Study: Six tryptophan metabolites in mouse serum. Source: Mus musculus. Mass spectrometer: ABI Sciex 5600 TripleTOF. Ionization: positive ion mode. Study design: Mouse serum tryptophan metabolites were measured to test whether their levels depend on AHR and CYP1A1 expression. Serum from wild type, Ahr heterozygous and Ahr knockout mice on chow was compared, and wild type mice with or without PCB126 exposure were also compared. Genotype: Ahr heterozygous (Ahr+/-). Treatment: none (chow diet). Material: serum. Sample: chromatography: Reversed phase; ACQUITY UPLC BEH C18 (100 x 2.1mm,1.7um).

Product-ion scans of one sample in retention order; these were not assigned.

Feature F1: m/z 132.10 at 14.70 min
strong (>30%): 62.9282
medium (5-30%): 103.9553
weak (<5%): 63.9264 61.9263

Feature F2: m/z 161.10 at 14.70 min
strong (>30%): 91.0517 115.0491 133.0617 118.0412
medium (5-30%): 57.9321 146.0823

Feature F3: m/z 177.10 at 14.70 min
strong (>30%): 135.9271 149.0212 121.1017 94.9000
medium (5-30%): 105.0736 93.0325 135.9774 135.1158 57.9340 115.0529 77.0378 59.9285 51.0253 81.0712

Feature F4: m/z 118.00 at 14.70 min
strong (>30%): 58.0645 76.9330 59.0727
medium (5-30%): 59.9311 61.9277 72.9374 56.0539
weak (<5%): 71.9268

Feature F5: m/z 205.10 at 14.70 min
strong (>30%): 123.0795
medium (5-30%): 149.0259 133.1016
weak (<5%): 89.0594

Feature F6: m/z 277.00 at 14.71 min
strong (>30%): 235.1659 209.9320 256.0230 269.0040
medium (5-30%): 145.1004 112.9857 199.9452 77.0384 223.9959 86.0959 183.9094

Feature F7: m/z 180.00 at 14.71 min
strong (>30%): 73.0295 138.9605 108.0764

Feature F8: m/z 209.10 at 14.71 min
strong (>30%): 79.0580 149.9021 190.9316

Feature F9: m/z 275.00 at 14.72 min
strong (>30%): 162.9455 125.0049 240.0990 184.0696 112.9865 81.0678 118.9193 86.0958 192.9621 149.1340
medium (5-30%): 56.9654 113.0015 104.1049 57.0699 229.1963 215.1787 193.1223 171.1006 118.9242 67.0584

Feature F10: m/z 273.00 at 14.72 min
strong (>30%): 104.1057 255.1673 254.8776 146.9648 141.0751
medium (5-30%): 231.8560 120.8811 95.0910 119.0820 55.0529 148.9557 105.1076

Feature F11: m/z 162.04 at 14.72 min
strong (>30%): 73.0282 116.0691
medium (5-30%): 70.0645 98.9634 88.0769

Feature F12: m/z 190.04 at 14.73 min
strong (>30%): 91.0549

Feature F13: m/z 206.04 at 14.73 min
strong (>30%): 123.0778 124.0865 73.0261 116.9703

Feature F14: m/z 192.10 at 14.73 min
strong (>30%): 105.0680

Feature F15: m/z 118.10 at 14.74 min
strong (>30%): 58.0657 59.0737 76.9322
medium (5-30%): 59.9293 72.9373 71.9317 61.9274
weak (<5%): 57.8885

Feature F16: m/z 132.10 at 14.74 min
strong (>30%): 62.9287 103.9555
medium (5-30%): 61.9299 90.9058 102.9519
weak (<5%): 63.9272

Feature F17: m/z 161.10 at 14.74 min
strong (>30%): 133.0614 146.0800 121.0703 114.9585
medium (5-30%): 91.0508 56.9624 78.0449 57.9387

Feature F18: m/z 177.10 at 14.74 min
strong (>30%): 135.9271 149.0275 121.1042
medium (5-30%): 94.8959 79.0536 94.9069 77.0370 65.0391 93.0756 121.0268 95.0862 93.0354

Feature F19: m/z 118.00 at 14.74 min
strong (>30%): 58.0648 59.0728
medium (5-30%): 76.9328 59.9289 57.9372 72.9393 61.9273 89.9303 55.9353

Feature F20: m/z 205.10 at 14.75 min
strong (>30%): 123.0799
medium (5-30%): 115.9678 65.0398 121.0998 55.0561

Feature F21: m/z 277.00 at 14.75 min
strong (>30%): 235.1651
medium (5-30%): 196.9449 139.0082 104.1084 95.0865 119.0858 256.0161

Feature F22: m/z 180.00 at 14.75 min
strong (>30%): 91.0569

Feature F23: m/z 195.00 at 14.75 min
strong (>30%): 167.0715 121.0277 95.0487 77.0372
medium (5-30%): 149.0535 177.1620 107.0839 89.0633 177.0904 121.1045 93.0337 93.0708 121.0719 67.0523 120.0574 95.0841

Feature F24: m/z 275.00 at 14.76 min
strong (>30%): 118.9192 184.0794 193.1197
medium (5-30%): 55.0536 79.0542 86.0959 192.9481 166.0573 162.9542 104.1059 71.0892

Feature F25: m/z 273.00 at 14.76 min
strong (>30%): 228.1880 145.0938 201.1619 104.1105 115.0539 203.1076 177.0904 86.0977 125.8831
medium (5-30%): 163.1425 146.9702 254.8569 129.0681 79.0500 69.0692

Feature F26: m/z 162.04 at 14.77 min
strong (>30%): 73.0279 116.0741
medium (5-30%): 146.0986 70.0646 98.9622 115.9630 116.0654 72.0435 143.9720

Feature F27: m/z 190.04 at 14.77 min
strong (>30%): 148.8981

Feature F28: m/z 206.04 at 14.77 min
strong (>30%): 124.0811 74.9332

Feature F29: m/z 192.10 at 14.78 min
strong (>30%): 74.0372 91.0540 57.9326

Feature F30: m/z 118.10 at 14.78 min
strong (>30%): 58.0636 76.9325
medium (5-30%): 59.9298 59.0699 72.9391
weak (<5%): 71.9270

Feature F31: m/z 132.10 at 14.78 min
strong (>30%): 62.9285 103.9531
medium (5-30%): 61.9277 104.0474 102.9567 90.9066

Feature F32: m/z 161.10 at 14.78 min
strong (>30%): 115.0530 146.0927 146.0850 130.9575
medium (5-30%): 91.0554 77.0360 118.0612

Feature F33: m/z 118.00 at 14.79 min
strong (>30%): 58.0642 59.0719 76.9330 59.9291
medium (5-30%): 61.9273 72.9331 57.9305

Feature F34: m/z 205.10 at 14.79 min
strong (>30%): 123.0801 190.0930
medium (5-30%): 115.9630 123.0910 149.0260 175.0776

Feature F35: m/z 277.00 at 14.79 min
strong (>30%): 217.8583 57.0683 235.1683 81.0719
medium (5-30%): 69.0720

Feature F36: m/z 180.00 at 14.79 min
strong (>30%): 78.0434 73.0241 137.0496

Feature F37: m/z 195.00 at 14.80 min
strong (>30%): 121.0273 167.0665 95.0487 149.0596
medium (5-30%): 77.0380 163.0740 123.0773 65.0405 139.0339 93.0346 135.0401 119.0957 105.0353 97.8930 95.0894 89.0588
weak (<5%): 55.0529

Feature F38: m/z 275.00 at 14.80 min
strong (>30%): 104.1088 184.0706 118.9223 127.8819 162.9488
medium (5-30%): 124.9968 136.9279 171.8752 163.9539 112.9888 57.0705 113.0578 56.9623 193.1500 109.8754

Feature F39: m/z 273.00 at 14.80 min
strong (>30%): 255.2070 157.1036 95.0846 121.1020 221.0041 91.0561 164.8760
medium (5-30%): 254.8700 120.8862 104.1086 79.0530

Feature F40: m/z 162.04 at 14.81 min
strong (>30%): 73.0279 116.0676 134.0707
medium (5-30%): 146.0904 57.9355 98.9604 70.0688 99.9645

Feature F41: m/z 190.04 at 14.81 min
strong (>30%): 131.8976 73.0379

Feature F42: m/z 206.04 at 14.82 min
strong (>30%): 117.9564

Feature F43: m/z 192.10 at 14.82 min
strong (>30%): 105.0721

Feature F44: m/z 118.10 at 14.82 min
strong (>30%): 58.0651 76.9339 59.0721
medium (5-30%): 72.9370 59.9293 61.9280 71.9323

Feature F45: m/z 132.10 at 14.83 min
strong (>30%): 62.9283 103.9536
medium (5-30%): 72.9323 90.9045 63.9297 62.9617

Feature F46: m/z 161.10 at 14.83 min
strong (>30%): 146.0806 133.0617 93.0692

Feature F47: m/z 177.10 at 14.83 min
strong (>30%): 135.9245 94.9000 149.0212 91.0545
medium (5-30%): 93.0692 77.0351 65.0366

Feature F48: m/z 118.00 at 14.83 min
strong (>30%): 58.0644
medium (5-30%): 59.0721 59.9293 76.9324 72.9362 71.9257 61.9282
weak (<5%): 89.9387

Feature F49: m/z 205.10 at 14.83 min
strong (>30%): 123.0797
medium (5-30%): 145.0995 149.0203 57.9329 74.9374

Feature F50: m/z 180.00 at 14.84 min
strong (>30%): 159.4984

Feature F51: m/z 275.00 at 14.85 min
strong (>30%): 204.9963 184.0771 118.9203 162.9430 135.9238 192.9610 136.9330 104.1072 112.9890 240.0988
medium (5-30%): 58.0632 124.9936 185.0770 56.9645 215.8615 56.9713 55.0534 212.1641 187.1085 149.0366 127.8879
weak (<5%): 67.0573

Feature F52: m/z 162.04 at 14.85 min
strong (>30%): 73.0285 72.0475 116.0687 70.0665
medium (5-30%): 131.0749 115.9620 144.0671

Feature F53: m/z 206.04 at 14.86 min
strong (>30%): 120.9664 73.0322

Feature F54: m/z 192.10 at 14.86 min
strong (>30%): 192.1461
medium (5-30%): 192.0689

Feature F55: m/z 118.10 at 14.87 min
strong (>30%): 58.0655 59.0725
medium (5-30%): 72.9378 76.9317 59.9293 57.9358 89.9401
weak (<5%): 61.9256

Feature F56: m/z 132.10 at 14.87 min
strong (>30%): 62.9295
medium (5-30%): 103.9532 72.9303 61.9272 86.0975

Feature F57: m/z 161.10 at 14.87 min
strong (>30%): 133.0637 146.0818 77.0412
medium (5-30%): 145.0719 119.0844 91.0469 89.0457

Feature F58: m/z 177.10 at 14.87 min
strong (>30%): 135.9259 94.8987 149.0283
medium (5-30%): 121.0297 57.9350 87.9342 91.0553 149.0162 65.0363 93.0423

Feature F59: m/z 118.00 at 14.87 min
strong (>30%): 58.0653 76.9329 59.0723
medium (5-30%): 59.9314 72.9364 61.9283
weak (<5%): 57.9342

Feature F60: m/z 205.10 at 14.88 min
strong (>30%): 123.0795
medium (5-30%): 187.1485 188.0736 98.9681

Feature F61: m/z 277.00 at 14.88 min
strong (>30%): 235.1599 269.0091 256.0203 119.0828 93.0742
medium (5-30%): 91.0570 109.0958

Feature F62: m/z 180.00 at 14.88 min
strong (>30%): 108.0801

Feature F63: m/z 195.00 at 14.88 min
strong (>30%): 167.0686 95.0481 121.0270 77.0383
medium (5-30%): 149.0615 163.0722 123.0816 65.0380 93.0306 51.0271 89.0640 121.0432 55.0558 121.0632
weak (<5%): 139.0391
